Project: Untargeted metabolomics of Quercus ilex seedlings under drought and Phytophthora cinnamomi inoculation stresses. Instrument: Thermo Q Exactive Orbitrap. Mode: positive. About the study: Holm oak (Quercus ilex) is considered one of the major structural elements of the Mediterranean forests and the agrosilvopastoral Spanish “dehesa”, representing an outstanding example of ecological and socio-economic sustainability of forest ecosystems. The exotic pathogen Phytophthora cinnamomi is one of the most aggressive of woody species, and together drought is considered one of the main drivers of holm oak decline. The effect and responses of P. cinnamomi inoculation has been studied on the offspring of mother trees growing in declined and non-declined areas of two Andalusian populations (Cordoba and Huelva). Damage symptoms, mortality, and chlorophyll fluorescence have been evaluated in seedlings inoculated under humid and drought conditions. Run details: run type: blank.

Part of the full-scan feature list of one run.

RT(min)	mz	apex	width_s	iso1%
10.41	217.047	2.6e5	48	-
10.41	527.434	2.4e5	4	-
10.41	368.892	2.3e5	7	-
10.41	83.010	2.0e5	8	-
10.42	130.965	4.6e5	3	-
10.42	375.250	4.1e5	2	-
10.42	519.331	3.3e5	5	-
10.42	427.245	3.2e5	2	-
10.42	494.841	3.1e5	4	-
10.42	127.073	3.0e5	52	-
10.42	451.316	2.7e5	4	-
10.42	141.091	2.6e5	7	-
10.42	575.412	1.4e6	7	-
10.42	307.224	1.3e6	4	23
10.42	431.279	9.8e5	7	45
10.42	116.982	9.0e5	3	-
10.42	453.292	8.7e5	6	-
10.42	707.491	5.7e5	7	45
10.42	428.801	5.4e5	6	52
10.42	614.483	5.3e5	7	42
10.42	267.156	2.4e5	20	-
10.42	109.062	1.9e5	5	-
10.43	619.438	1.1e6	6	45
10.43	409.266	9.2e5	7	46
10.43	387.253	8.1e5	7	41
10.43	315.184	7.2e5	2	-
10.43	399.358	4.2e5	2	-
10.43	365.240	3.8e5	8	-
10.43	702.535	3.2e5	5	-
10.43	171.138	3.1e5	4	-
10.43	421.339	6.8e5	2	-
10.43	371.218	5.2e5	2	-
10.43	295.263	3.4e5	6	-
10.43	283.224	2.7e5	2	-
10.43	131.995	2.7e5	2	-
10.43	89.115	2.1e5	5	-
10.44	352.321	8.9e5	3	-
10.44	406.788	4.9e5	6	-
10.44	336.325	9.6e5	2	-
10.44	658.509	3.6e5	7	-
10.44	223.049	2.3e5	4	-
10.45	390.276	3.2e5	1	-
10.45	319.224	2.7e5	7	-
10.45	746.561	2.7e5	5	-
10.45	298.915	2.3e5	14	-
10.45	251.125	2.2e5	15	-
10.45	229.141	2.0e5	2	-
10.45	353.208	1.1e6	2	-
10.45	292.284	7.5e5	2	-
10.45	313.213	5.6e5	2	-
10.45	767.412	5.3e5	2	-
10.45	399.205	3.9e5	1	-
10.45	359.210	2.5e5	2	-
10.45	136.073	2.5e5	46	-
10.45	159.967	2.1e5	4	-
10.46	332.279	7.4e5	2	-
10.46	439.266	4.0e5	3	-
10.46	225.999	3.1e5	59	-
10.46	186.045	2.9e5	59	-
10.46	193.131	2.9e5	45	-
10.46	133.039	2.8e5	8	-
10.46	164.128	2.3e5	3	-
10.46	319.284	8.6e5	2	-
10.46	336.310	7.7e5	2	-
10.46	416.424	4.2e5	2	-
10.46	399.178	3.8e5	4	-
10.46	281.054	2.0e5	4	-
10.47	149.018	1.1e6	20	-
10.47	363.310	5.3e5	2	-
10.47	380.337	5.1e5	2	-
10.47	605.422	4.4e5	3	-
10.47	424.362	4.0e5	2	-
10.47	468.389	3.9e5	2	-
10.47	512.415	3.7e5	3	-
10.47	402.258	2.9e5	2	-
10.47	197.114	2.7e5	7	-
10.47	305.157	2.3e5	10	-
10.47	473.344	1.7e6	2	26
10.47	517.370	9.6e5	2	40
10.47	116.990	9.2e5	6	-
10.47	561.397	6.3e5	3	-
10.47	303.229	4.1e5	4	-
10.47	291.229	3.4e5	20	-
10.47	281.208	3.2e5	10	-
10.47	649.449	2.5e5	3	-
10.47	203.183	2.4e5	19	-
10.47	231.084	2.2e5	10	-
10.48	206.089	2.2e5	2	-
10.49	361.234	6.9e5	4	-
10.49	309.240	1.6e6	3	-
10.49	116.982	1.0e6	6	-
10.49	399.211	7.9e5	2	-
10.49	377.228	3.1e5	2	-
10.49	306.248	2.7e5	36	-
10.49	201.100	2.6e5	34	-
10.49	210.006	2.2e5	3	-
10.49	143.068	2.1e5	5	-
10.50	267.229	1.5e6	5	19
10.50	335.221	1.1e6	3	-
10.50	269.247	4.9e5	2	-
10.50	373.177	3.3e5	1	-
10.50	138.055	2.0e5	2	-
10.50	279.229	2.8e5	3	-
10.51	225.146	3.9e5	48	-
10.51	159.982	2.3e5	6	-
10.51	237.074	2.3e5	3	-
10.51	179.070	3.2e5	2	-
10.51	176.128	2.6e5	2	-
10.51	127.015	2.3e5	3	-
10.51	436.879	2.2e5	4	-
10.51	271.151	2.1e5	4	-
10.52	130.965	5.0e5	8	-
10.52	357.146	3.7e5	3	-
10.52	127.048	2.9e5	52	-
10.52	169.046	2.7e5	11	-
10.52	159.967	2.7e5	6	-
10.52	141.050	2.3e5	3	-
10.52	258.927	2.1e5	3	-
10.52	116.990	9.3e5	6	-
10.52	280.263	8.0e5	2	-
10.52	554.175	3.8e5	2	-
10.52	289.273	3.0e5	6	-
10.52	428.802	2.7e5	3	-
10.52	206.089	2.5e5	4	-
10.52	213.073	2.1e5	7	-
10.53	327.229	8.9e5	2	-
10.53	559.130	7.9e5	2	41
10.53	107.070	5.8e5	3	-
10.53	371.101	2.8e5	1	-
10.53	413.323	2.5e5	6	-
10.53	197.042	2.4e5	6	-
10.53	306.300	2.2e5	2	-
10.53	270.279	3.0e5	2	-
10.53	267.120	2.8e5	9	-
10.54	116.982	9.0e5	5	-
10.54	113.096	5.6e5	154	-
10.54	292.261	5.2e5	2	-
10.54	365.239	3.3e5	4	-
10.54	702.535	2.2e5	2	-
10.54	751.517	2.2e5	4	-
10.54	223.166	2.1e5	4	-
10.54	457.349	2.1e5	5	-
10.54	377.325	1.8e6	3	22
10.54	619.438	1.5e6	5	36
10.54	570.457	1.4e6	4	37
10.54	151.096	1.4e6	3	-
10.54	614.483	1.0e6	3	-
10.54	663.464	8.7e5	5	-
10.54	195.122	8.4e5	3	-
10.54	465.378	8.1e5	3	-
10.54	333.299	6.4e5	3	-
10.54	457.313	6.0e5	3	-
10.54	313.273	4.2e5	6	-
10.54	501.339	3.9e5	3	-
10.54	237.074	2.4e5	3	-
10.54	417.252	2.3e5	2	-
10.54	408.367	2.3e5	2	-
10.55	339.250	1.1e6	2	-
10.55	149.006	1.0e6	64	-
10.55	421.352	8.5e5	4	-
10.55	413.286	7.3e5	3	-
10.55	509.404	4.5e5	4	-
10.55	658.509	4.1e5	4	-
10.55	239.148	3.7e5	3	-
10.55	274.179	3.4e5	3	-
10.55	369.297	2.7e5	8	-
10.55	167.988	2.6e5	3	-
10.55	255.232	4.3e5	3	-
10.55	215.100	2.4e5	3	-
10.56	252.166	4.3e5	3	-
10.56	109.101	2.2e5	7	-
10.56	83.010	2.1e5	2	-
10.56	71.988	1.9e5	5	-
10.56	369.260	8.7e5	2	-
10.56	554.854	2.7e5	12	-
10.56	104.107	2.6e5	10	-
10.56	267.156	2.3e5	7	-
10.56	262.916	2.2e5	5	-
10.57	335.292	3.1e5	3	-
10.57	199.169	2.9e5	5	-
10.57	133.039	2.8e5	3	-
10.57	634.875	2.5e5	2	-
10.58	346.331	1.9e6	2	-
10.58	332.315	1.4e6	2	-
10.58	247.242	1.3e6	2	-
10.58	84.317	1.0e6	2	-
10.58	467.228	7.8e5	2	-
10.58	417.214	6.0e5	2	-
10.58	344.315	5.8e5	2	-
10.58	383.326	5.3e5	2	-
10.58	457.229	4.9e5	2	-
10.58	425.286	3.0e5	3	-
10.59	360.347	1.9e6	2	33
10.59	325.234	1.6e6	2	19
10.59	368.424	1.4e6	2	25
10.59	473.245	1.3e6	2	-
10.59	383.264	1.2e6	2	29
10.59	116.990	8.1e5	7	-
10.59	451.213	4.6e5	2	-
10.59	415.214	4.2e5	2	-
10.59	165.075	2.7e5	9	-
10.59	195.065	2.7e5	10	-
10.59	281.054	2.4e5	8	-
10.59	167.982	2.4e5	4	-
10.59	243.106	2.3e5	7	-
10.59	161.985	2.0e5	4	-
10.60	116.982	8.9e5	5	-
10.60	664.467	3.2e5	5	-
10.60	162.907	2.6e5	11	-
10.60	218.994	2.4e5	10	-
10.60	489.264	2.1e5	5	-
10.60	405.203	7.8e5	3	-
10.60	201.113	6.7e5	3	-
10.60	781.427	4.7e5	2	-
10.60	235.010	2.7e5	2	-
10.60	182.102	2.3e5	7	-
10.60	421.292	2.3e5	2	-
10.61	116.982	7.7e5	2	-
10.61	223.130	2.6e5	3	-
10.61	427.302	4.1e5	2	-
10.61	471.328	3.5e5	2	-
10.61	155.001	3.3e5	80	-
10.61	133.039	2.8e5	6	-
10.61	244.910	2.4e5	6	-
10.61	304.894	2.2e5	3	-
10.62	339.250	1.3e6	2	-
10.62	340.393	4.0e5	2	-
10.62	87.083	3.6e5	2	-
10.62	371.231	3.5e5	4	-
10.62	375.322	3.3e5	2	-
10.62	487.230	2.5e5	1	-
10.62	167.988	2.1e5	2	-
10.62	499.127	4.6e5	3	-
10.62	281.172	2.9e5	9	-
10.62	304.932	2.7e5	11	-
10.63	231.084	2.6e5	7	-
10.63	119.987	2.2e5	7	-
10.63	258.926	2.2e5	5	-
10.63	383.276	3.4e5	6	-
10.63	317.178	3.1e5	3	-
10.64	377.266	1.9e6	2	22
10.64	351.250	1.2e6	5	-
10.64	109.101	2.4e5	3	-
10.64	217.083	2.2e5	2	-
10.64	127.015	2.1e5	5	-
10.64	171.138	2.9e5	6	-
10.64	270.910	2.5e5	8	-
10.64	130.122	2.2e5	3	-
10.64	210.006	2.1e5	9	-
10.65	299.189	4.1e5	2	-
10.65	133.029	2.8e5	52	-
10.65	301.123	2.2e5	7	-
10.65	200.974	2.1e5	4	-
10.65	116.981	1.0e6	3	-
10.65	303.229	3.8e5	2	-
10.65	433.364	2.5e5	2	-
10.65	195.065	2.1e5	3	-
10.66	305.245	1.4e6	7	24
10.66	300.289	4.8e5	2	-
10.66	233.147	3.3e5	93	-
10.68	331.208	3.3e5	22	-
10.68	197.042	3.0e5	24	-
10.68	141.091	2.4e5	7	-
10.68	130.965	5.0e5	4	-
10.68	136.931	2.4e5	7	-
10.69	116.982	9.4e5	5	-
10.69	294.219	2.9e5	1	-
10.69	236.907	2.3e5	4	-
10.70	295.224	4.6e5	4	-
10.70	340.216	3.1e5	1	-
10.70	167.988	2.5e5	13	-
10.70	262.916	2.4e5	6	-
10.70	71.988	2.1e5	7	-
10.70	395.276	3.5e5	3	-
10.70	304.894	2.4e5	3	-
10.71	281.245	7.9e5	3	-
10.71	201.037	2.7e5	9	-
10.71	200.974	2.3e5	4	-
10.71	376.318	3.3e5	2	-
10.71	441.297	2.5e5	7	-
10.71	223.130	2.2e5	5	-
10.72	130.965	4.4e5	2	-
10.72	349.271	2.7e5	12	-
10.72	251.125	2.5e5	7	-
10.72	238.907	2.0e5	6	-
10.72	633.454	6.6e5	5	38
10.72	584.472	4.8e5	5	-
10.72	677.480	3.7e5	4	-
10.72	181.000	2.4e5	4	-
10.72	143.068	2.3e5	11	-
10.73	545.401	1.9e6	4	34
10.73	589.428	1.2e6	3	37
10.73	116.982	1.1e6	4	-
10.73	540.446	7.8e5	4	-
10.73	295.187	3.4e5	24	-
10.73	628.499	3.2e5	3	-
10.73	171.033	2.8e5	9	-
10.73	346.957	2.3e5	13	-
10.73	408.368	1.3e6	3	31
10.73	149.006	1.3e6	29	-
10.73	452.394	1.0e6	3	27
10.73	496.420	9.8e5	3	-
10.73	364.341	9.8e5	3	-
10.73	391.341	7.1e5	3	-
10.73	151.096	6.7e5	4	-
10.73	435.367	4.3e5	2	-
10.73	195.122	3.9e5	3	-
10.73	174.029	2.2e5	10	-
10.73	89.059	2.2e5	4	-
10.73	281.054	2.0e5	3	-
10.73	217.032	2.0e5	3	-
10.73	218.994	1.9e5	4	-
10.74	133.039	2.9e5	6	-
10.74	225.999	2.3e5	10	-
10.74	258.926	2.3e5	5	-
10.74	619.309	2.0e5	2	-
10.74	303.231	9.6e5	3	25
10.74	663.564	5.0e5	2	-
10.74	120.102	2.7e5	15	-
10.74	150.018	2.2e5	3	-
10.74	402.902	2.2e5	6	-
10.74	116.993	2.1e5	3	-
10.75	351.286	4.0e5	2	-
10.75	291.229	4.2e5	2	-
10.75	244.910	2.4e5	3	-
10.76	371.162	7.0e5	6	-
10.76	320.235	8.5e5	2	-
10.76	161.096	6.1e5	3	-
10.76	366.231	4.1e5	2	-
10.77	265.179	5.1e5	2	-
10.77	633.149	5.0e5	2	-
10.77	628.194	4.3e5	1	-
10.77	400.305	4.1e5	2	-
10.77	177.091	3.7e5	3	-
10.77	131.995	2.2e5	2	-
10.78	74.068	5.2e5	90	-
10.78	140.995	2.6e5	23	-
10.78	349.182	2.1e5	4	-
10.78	449.371	5.5e5	2	-
10.78	347.255	5.3e5	3	-
10.78	130.965	4.2e5	3	-
10.78	270.279	2.8e5	1	-
10.78	133.039	2.7e5	5	-
10.78	270.910	2.6e5	6	-
10.79	292.261	3.5e5	3	-
10.79	427.389	2.7e5	2	-
10.79	236.907	2.1e5	4	-
10.79	149.007	9.5e5	13	-
10.79	304.932	2.2e5	4	-
10.79	136.931	1.9e5	2	-
10.80	133.029	3.0e5	13	-
10.80	369.240	1.4e6	2	-
10.80	415.236	8.1e5	2	-
10.80	331.284	4.3e5	2	-
10.80	313.273	3.6e5	8	-
10.80	421.253	3.4e5	1	-
10.80	174.028	2.8e5	5	-
10.80	380.285	2.4e5	1	-
10.81	116.990	9.0e5	15	-
10.81	189.043	2.9e5	21	-
10.81	217.074	2.5e5	4	-
10.81	140.961	2.4e5	31	-
10.82	339.157	4.6e5	3	-
10.82	363.250	3.7e5	2	-
10.82	293.245	3.3e5	2	-
10.82	497.396	2.3e5	4	-
10.82	346.957	2.0e5	2	-
10.83	129.959	2.3e5	11	-
10.83	150.018	2.2e5	4	-
10.83	156.026	2.1e5	4	-
10.83	365.200	6.9e5	2	-
10.83	150.969	2.4e5	4	-
10.83	265.179	2.3e5	2	-
10.83	362.238	2.2e5	1	-
10.83	295.224	2.0e5	3	-
10.84	319.194	1.4e6	2	-
10.84	325.211	1.4e6	2	-
10.84	249.184	1.3e6	2	-
10.84	351.220	6.2e5	2	-
10.84	387.181	3.7e5	2	-
10.84	335.243	3.5e5	2	-
10.84	195.065	3.1e5	2	-
10.84	133.039	2.9e5	6	-
10.84	393.198	2.8e5	1	-
10.84	162.907	2.6e5	11	-
10.84	135.080	2.2e5	2	-
10.84	322.886	2.0e5	2	-
10.84	281.245	8.2e5	2	-
10.84	480.549	4.2e5	3	-
10.84	633.454	2.8e5	2	-
10.84	165.988	2.4e5	17	-
10.85	284.294	2.4e5	2	-
10.85	545.401	5.7e5	2	-
10.85	229.141	2.4e5	15	-
10.86	457.349	1.6e6	2	27
10.86	501.375	1.0e6	2	27
10.86	395.255	7.0e5	2	-
10.86	357.299	2.7e5	1	-
10.86	141.091	2.3e5	4	-
10.86	123.091	2.3e5	14	-
